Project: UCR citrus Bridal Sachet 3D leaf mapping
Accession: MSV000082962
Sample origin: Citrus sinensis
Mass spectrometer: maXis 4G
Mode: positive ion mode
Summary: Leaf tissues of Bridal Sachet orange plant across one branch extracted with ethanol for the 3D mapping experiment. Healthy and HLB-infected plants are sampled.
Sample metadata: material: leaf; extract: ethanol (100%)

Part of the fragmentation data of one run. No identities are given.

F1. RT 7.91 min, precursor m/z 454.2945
389.220 100
121.063 80
221.133 73
451.294 69
133.094 63
276.154 54
277.213 53
199.108 43
279.857 43
407.443 43
148.988 41
233.181 40
191.032 39
442.801 39
451.239 39
177.118 37
394.908 37
389.717 36

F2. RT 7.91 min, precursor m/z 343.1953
343.193 100
268.962 11
304.959 11
166.074 11
303.932 11
206.972 8
251.079 7
259.945 7
163.003 7
301.137 6
269.134 4

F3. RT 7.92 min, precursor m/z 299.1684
289.098 100
233.070 80
295.694 75
277.127 70
164.051 60
237.089 60
251.084 57
276.890 57
227.926 55
163.028 52
283.161 50
111.082 48
232.854 45
293.041 45
263.123 42
246.792 37

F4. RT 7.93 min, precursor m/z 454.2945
451.288 100
232.129 77
445.283 75
133.086 74
389.218 69
389.726 65
287.141 49
254.146 45
408.214 45
386.741 43
177.111 38
354.415 38
452.303 38
89.061 36
243.118 36
442.790 36
177.075 33
197.048 33

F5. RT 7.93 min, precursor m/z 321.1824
321.179 100
221.073 17
167.023 17
190.964 12
307.940 11
160.020 10
275.198 10
316.898 9
233.060 9
251.085 9
161.010 8
260.950 8
218.815 7
136.931 6
276.882 6
265.026 6

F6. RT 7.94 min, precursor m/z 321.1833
321.181 100
161.064 12
188.156 11
316.916 8
319.133 8
207.062 7
268.982 7
89.061 7
275.211 7
295.951 7
305.904 7
203.111 6
252.977 5
259.126 5
314.073 5

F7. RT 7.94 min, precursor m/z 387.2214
387.219 100
225.047 18
371.240 15
233.176 14
323.666 13
342.945 13
299.063 12
373.093 12
139.051 12
365.934 12
250.937 11
281.045 11
163.028 10
207.051 10
205.039 9
152.935 9
169.047 9
277.101 9

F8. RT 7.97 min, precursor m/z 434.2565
434.255 100
431.247 32
431.764 21
432.248 21
221.136 17
377.024 17
210.112 16
431.838 15
361.226 15
133.085 14
134.060 13
177.110 13
346.906 13
139.051 12
405.005 12
165.100 11
131.071 11
325.693 11

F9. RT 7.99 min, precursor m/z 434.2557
434.254 100
432.251 26
431.250 24
133.082 24
431.760 20
304.186 15
90.062 14
209.118 12
149.091 11
371.223 11
83.026 11
251.076 11
412.216 10
423.763 10
356.074 10
277.221 10
367.190 10
85.105 9

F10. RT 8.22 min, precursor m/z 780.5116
780.516 100
277.218 19
309.195 16
233.184 15
219.129 14
131.071 13
191.138 12
133.086 11
87.039 10
121.063 10
713.440 10
124.056 10
321.235 10
403.931 9
97.088 9
234.189 9
476.878 9
147.081 9

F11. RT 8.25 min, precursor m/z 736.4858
736.490 100
89.058 36
277.217 33
133.090 21
233.191 20
177.108 17
283.169 15
121.066 13
159.113 11
167.099 10
278.226 10
209.116 9
341.195 9
485.269 8
205.101 8
321.245 8
708.258 8
179.140 7

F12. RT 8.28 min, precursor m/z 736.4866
736.484 100
277.214 19
233.189 16
133.083 15
177.113 15
89.059 13
165.091 7
87.046 7
255.156 7
147.081 5
623.347 5
541.356 5
131.064 5
133.105 5
365.269 5
562.905 4
647.444 4
620.752 4

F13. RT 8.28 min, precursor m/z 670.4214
670.420 100
597.315 3
667.444 3
667.365 3
347.160 3
375.197 2
450.825 2
557.280 2
215.085 2
655.319 2
171.071 2
667.277 2
255.139 2
290.138 2
651.390 2
666.455 2
496.915 2
655.882 2

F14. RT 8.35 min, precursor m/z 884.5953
884.607 100
133.086 23
277.209 22
811.499 11
233.192 11
147.077 10
174.990 9
867.582 9
260.869 8
177.125 8
216.104 8
233.164 8
519.846 8
796.895 8
300.916 7
394.182 7
660.857 7
736.776 7

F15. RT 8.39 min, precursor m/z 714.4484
714.449 100
711.427 7
710.487 7
375.200 5
641.340 5
712.444 4
177.112 4
712.767 4
199.073 4
656.996 3
669.957 3
602.006 3
199.988 3
201.072 3
215.088 3
157.038 3
157.072 3
679.619 3

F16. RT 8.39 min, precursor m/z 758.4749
758.475 100
754.524 8
199.090 7
243.115 5
246.112 4
232.098 4
482.806 4
711.180 4
272.141 3
329.146 3
80.948 3
349.262 3
435.219 3
491.128 3
121.068 3
177.059 3
278.238 3
218.101 3

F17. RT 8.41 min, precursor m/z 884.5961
884.597 100
89.058 50
233.188 29
277.209 20
147.081 15
851.628 12
137.061 11
580.818 11
687.698 11
203.147 11
257.140 11
504.365 11
275.879 10
760.810 10
296.171 10
575.696 10
256.975 9
234.175 9

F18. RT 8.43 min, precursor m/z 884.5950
884.594 100
233.191 11
277.215 11
89.058 8
177.106 7
164.133 6
411.954 6
133.084 6
135.088 6
327.204 6
221.139 5
602.706 5
612.740 5
179.082 5
163.116 5
880.490 5
868.583 5
673.448 4

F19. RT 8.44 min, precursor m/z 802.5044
802.502 100
799.541 8
287.146 6
271.150 6
359.227 6
798.571 5
730.865 5
523.269 5
567.304 5
795.762 5
199.094 4
781.517 4
639.214 4
711.718 4
89.060 3
479.256 3
686.373 3
215.100 3

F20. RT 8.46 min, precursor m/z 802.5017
802.496 100
798.563 21
800.482 8
799.553 7
435.226 6
551.296 6
730.398 6
89.058 5
184.089 5
177.106 5
139.072 4
185.085 4
243.118 4
798.521 4
258.135 4
394.187 4
734.681 4
294.942 4

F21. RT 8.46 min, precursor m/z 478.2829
478.285 100
476.302 30
144.078 18
475.273 16
89.059 15
348.725 12
272.917 12
340.850 11
260.119 10
280.892 10
155.097 10
164.916 10
260.911 10
283.160 10
401.859 10
467.811 10
278.209 9
384.834 9

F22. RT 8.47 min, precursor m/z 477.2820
477.282 100
475.275 14
133.085 13
474.339 11
265.170 10
113.132 10
411.227 10
210.112 10
89.062 10
467.294 10
459.275 9
475.343 8
177.108 7
314.164 7
246.103 6
349.105 6
407.205 6
121.069 6

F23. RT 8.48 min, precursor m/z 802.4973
802.501 100
798.556 14
127.034 8
463.251 8
729.385 8
702.891 6
799.539 6
287.150 6
135.042 5
218.090 5
215.097 5
227.125 5
691.943 5
149.097 5
613.957 5
347.155 5
579.343 5
155.068 4

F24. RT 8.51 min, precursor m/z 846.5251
846.523 100
842.580 11
773.436 11
527.835 10
388.001 10
807.999 10
727.273 9
844.577 9
87.044 8
101.003 8
479.271 8
331.177 8
600.794 8
347.166 7
189.040 7
440.799 7
723.838 7
235.194 6

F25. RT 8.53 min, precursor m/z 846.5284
846.526 100
842.595 19
807.993 12
244.118 11
479.242 11
213.116 10
89.058 9
287.131 9
568.006 9
463.180 8
844.587 8
315.191 8
507.292 8
150.068 8
790.964 8
388.224 7
261.098 7
524.282 7

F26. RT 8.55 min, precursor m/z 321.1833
321.183 100
173.981 15
147.080 13
235.076 12
319.164 12
238.044 12
319.219 10
204.029 9
145.014 8
256.017 8
297.984 7
264.991 7
319.136 7
248.939 6

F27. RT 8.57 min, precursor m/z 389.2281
389.228 100
387.223 47
333.116 10
365.706 10
89.059 9
319.145 9
261.779 9
270.186 9
308.874 8
332.101 8
342.978 8
371.221 8
179.034 7
278.969 7
386.959 7
387.714 6
221.139 6
224.933 6

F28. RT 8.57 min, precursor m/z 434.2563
434.254 100
431.751 22
432.312 10
155.102 10
282.179 10
219.124 9
133.086 8
431.240 8
195.150 8
280.889 8
386.236 8
271.152 7
313.946 7
331.177 7
121.063 7
415.272 7
341.133 6
362.239 6

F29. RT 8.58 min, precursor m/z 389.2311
389.226 100
387.222 49
387.725 10
359.285 8
133.089 8
175.091 7
360.910 7
317.122 7
366.203 6
121.060 6
233.185 6
387.687 6
167.022 6
89.059 6
233.064 6
350.185 5
136.048 5
165.094 5

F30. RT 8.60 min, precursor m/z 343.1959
343.197 100
89.059 22
341.266 16
303.969 13
176.061 12
208.059 11
275.953 11
146.057 11
160.055 11
244.108 11
306.031 11
199.969 10
201.018 10
292.009 10
271.058 9
292.951 9
268.936 9
277.092 9

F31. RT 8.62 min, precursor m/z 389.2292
389.228 100
387.220 62
357.080 18
177.111 17
277.100 14
367.116 12
371.229 12
323.011 12
122.070 10
132.969 9
215.917 9
251.068 9
253.053 9
233.069 8
351.867 8
240.112 7
263.927 7
373.276 7

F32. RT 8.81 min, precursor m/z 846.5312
846.527 100
808.005 30
842.585 20
843.588 16
227.054 11
301.158 10
773.417 9
682.279 8
844.595 8
723.708 8
671.706 8
690.752 8
551.284 7
373.965 7
507.293 7
718.742 7
216.962 7
318.066 7

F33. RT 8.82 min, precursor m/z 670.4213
670.421 100
666.468 5
183.096 4
667.451 3
125.097 3
597.295 3
288.145 3
668.399 3
597.235 2
155.068 2
435.222 2
174.051 2
252.875 2
219.009 2
252.937 2
264.868 2
331.167 2
171.064 2

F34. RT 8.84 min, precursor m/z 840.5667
840.569 100
233.191 12
277.226 12
823.543 11
89.061 9
259.200 8
507.283 7
147.089 6
216.095 6
773.431 6
321.256 6
595.325 6
824.544 6
193.107 5
409.892 5
87.047 5
177.127 5
508.862 5

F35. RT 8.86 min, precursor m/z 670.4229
670.421 100
199.093 6
331.169 5
133.085 5
171.061 4
598.324 3
360.010 3
176.098 3
169.103 3
624.606 3
435.226 3
667.472 3
347.151 2
463.243 2
366.354 2
597.328 2
666.505 2
420.235 2

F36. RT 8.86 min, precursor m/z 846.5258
846.532 100
842.577 14
233.189 12
415.917 11
339.023 10
202.075 10
844.598 10
713.161 9
730.390 9
807.980 8
278.229 7
303.138 7
453.269 7
302.077 7
567.299 7
611.331 7
331.165 7
391.198 7

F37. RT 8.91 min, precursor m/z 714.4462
714.448 100
711.494 6
710.485 5
171.063 5
712.502 4
246.114 4
287.146 3
259.111 3
500.812 3
121.067 3
625.384 3
570.778 2
345.188 2
475.871 2
629.651 2
148.085 2
199.103 2
213.101 2

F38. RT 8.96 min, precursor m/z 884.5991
884.596 100
133.085 10
867.570 9
277.186 6
159.132 6
869.580 6
399.921 5
364.076 5
750.702 5
234.211 5
550.885 5
880.226 5
175.099 5
628.923 5
233.193 5
567.739 5
119.054 4
135.080 4

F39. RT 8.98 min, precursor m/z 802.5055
802.503 100
798.535 8
799.550 6
271.153 5
243.111 4
729.403 4
435.225 3
403.234 3
669.454 3
681.820 3
185.079 3
284.861 3
359.230 3
631.082 3
244.107 3
254.801 3
562.599 3
800.216 3

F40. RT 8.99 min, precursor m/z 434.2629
89.058 100
346.135 63
345.696 54
262.098 47
216.100 38
277.212 38
408.843 38
431.741 38
139.051 35
431.252 35
153.068 34
168.103 34
240.959 32
133.088 31
432.000 31
228.966 29
321.241 29
423.763 28

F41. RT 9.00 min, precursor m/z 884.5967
884.603 100
177.108 8
867.557 7
277.210 7
869.546 5
133.088 5
219.126 5
674.229 5
748.018 4
714.471 4
501.023 4
303.239 4
700.343 4
463.217 4
234.188 4
397.246 3
552.310 3
191.100 3

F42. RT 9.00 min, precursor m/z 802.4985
802.497 100
798.545 17
799.562 8
479.280 7
394.180 6
342.193 5
121.065 5
218.094 5
781.519 5
199.084 5
799.430 4
306.155 4
150.064 4
169.083 4
232.086 4
507.294 4
303.112 4
438.918 4

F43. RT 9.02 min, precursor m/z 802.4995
802.499 100
798.548 8
799.547 6
798.702 4
347.198 4
406.830 4
465.263 4
271.165 4
435.209 3
184.102 3
171.051 3
597.335 3
186.078 3
479.261 3
215.086 3
308.932 3
394.141 3
767.032 3

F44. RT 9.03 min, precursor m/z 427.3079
315.179 100
121.063 23
165.101 21
316.187 20
89.059 13
417.230 12
315.135 11
317.186 11
286.870 10
371.099 10
386.897 9
401.494 9
425.222 9
411.421 8
383.993 8
183.106 8
221.136 8
233.245 8

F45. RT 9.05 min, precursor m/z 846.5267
846.527 100
842.575 28
825.547 15
843.584 11
209.954 10
843.620 10
271.153 9
807.987 9
529.124 9
256.961 8
773.671 8
245.933 8
360.926 8
278.226 7
567.319 7
660.946 7
743.357 7
844.515 7

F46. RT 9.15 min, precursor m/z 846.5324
846.533 100
808.000 20
842.588 10
842.541 9
671.813 8
121.085 7
177.134 7
280.161 6
130.016 6
679.772 6
738.721 6
260.205 5
321.852 5
613.320 5
761.804 5
844.438 5
148.084 5
597.332 5

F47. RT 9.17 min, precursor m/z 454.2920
389.223 100
451.299 83
233.192 50
450.032 48
432.497 39
113.134 38
230.956 38
445.284 38
209.117 37
199.086 35
301.718 33
278.218 32
227.025 30
387.244 30
263.206 29
327.946 29
342.716 29
166.108 28

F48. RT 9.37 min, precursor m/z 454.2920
451.303 100
445.269 76
451.273 72
232.123 55
431.114 42
431.233 41
265.155 39
452.295 36
404.929 35
414.936 35
164.927 34
173.000 33
397.241 33
369.852 29
389.224 29
292.158 28
388.242 28
417.962 28

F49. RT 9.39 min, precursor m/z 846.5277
846.528 100
842.578 28
808.005 13
435.215 12
844.603 10
199.094 10
122.072 8
524.914 8
271.032 7
431.794 7
807.964 7
256.128 7
147.081 6
792.937 6
287.178 6
303.135 6
368.992 6
510.802 6

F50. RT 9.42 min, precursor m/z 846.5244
846.524 100
842.564 21
133.084 13
243.117 12
523.244 12
773.427 11
291.135 8
640.944 8
259.213 7
355.216 7
748.781 7
807.968 7
411.948 6
602.920 6
682.865 6
287.142 6
664.691 6
843.580 6

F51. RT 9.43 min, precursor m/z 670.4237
670.422 100
171.066 5
271.147 5
667.459 4
331.171 4
463.240 4
597.335 3
435.223 3
232.091 3
301.161 3
666.462 3
259.118 3
315.179 3
419.232 3
650.455 3
338.807 2
443.221 2
142.064 2

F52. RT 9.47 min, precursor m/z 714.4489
714.446 100
171.062 5
155.067 5
89.060 5
278.216 4
479.242 4
642.347 4
199.092 3
711.476 3
436.220 3
441.836 3
272.153 3
277.123 3
710.889 3
151.077 3
710.507 3
261.019 2
287.143 2

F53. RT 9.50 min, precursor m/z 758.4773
758.472 100
755.542 9
243.116 6
331.175 6
754.514 6
507.281 5
435.228 4
322.246 3
185.102 3
420.224 3
523.286 3
262.934 3
287.150 3
233.191 3
257.094 3
257.141 3
95.048 2
127.032 2

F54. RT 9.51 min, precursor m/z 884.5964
884.589 100
277.212 18
881.528 12
234.190 11
135.081 10
867.578 10
156.077 9
694.779 9
165.082 8
251.083 8
868.576 8
207.135 8
89.060 7
287.167 7
167.112 7
367.881 7
185.081 6
868.479 6

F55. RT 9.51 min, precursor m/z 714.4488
714.447 100
711.505 8
171.065 6
463.256 6
641.357 5
216.099 5
218.080 4
232.083 4
259.116 4
375.199 4
278.222 4
227.125 4
243.119 3
164.125 3
700.566 3
215.092 3
349.182 3
90.065 3

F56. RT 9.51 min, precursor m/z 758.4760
758.474 100
755.512 8
419.226 7
507.266 5
756.528 5
754.537 4
347.159 4
246.122 4
140.070 4
232.087 4
453.932 4
435.216 3
593.214 3
535.105 3
569.293 3
685.378 3
115.052 3
360.952 3

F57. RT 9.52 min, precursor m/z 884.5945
884.592 100
277.217 26
233.189 9
882.574 8
163.115 8
632.782 8
322.149 7
278.217 6
267.176 5
131.069 5
171.061 5
786.108 5
231.081 5
251.046 5
131.059 5
136.095 5
645.730 5
177.112 4

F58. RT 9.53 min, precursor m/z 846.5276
846.523 100
842.575 10
177.106 10
133.082 9
296.893 9
279.217 8
331.174 8
243.115 7
277.212 6
595.331 6
748.251 6
227.929 6
445.992 6
612.320 6
713.435 6
718.675 6
155.072 5
307.841 5

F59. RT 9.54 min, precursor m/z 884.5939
884.595 100
233.195 15
147.079 15
868.570 14
133.085 13
277.211 13
867.582 13
159.116 11
231.181 8
89.056 8
410.338 8
160.995 7
765.776 7
135.078 6
177.112 6
211.135 6
308.869 6
307.053 6

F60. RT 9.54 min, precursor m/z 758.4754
758.477 100
754.540 6
199.097 6
215.092 5
685.371 5
419.228 4
755.527 3
752.875 2
324.900 2
711.419 2
273.126 2
435.203 2
464.243 2
167.004 2
690.892 2
756.511 2
331.173 2
187.096 2
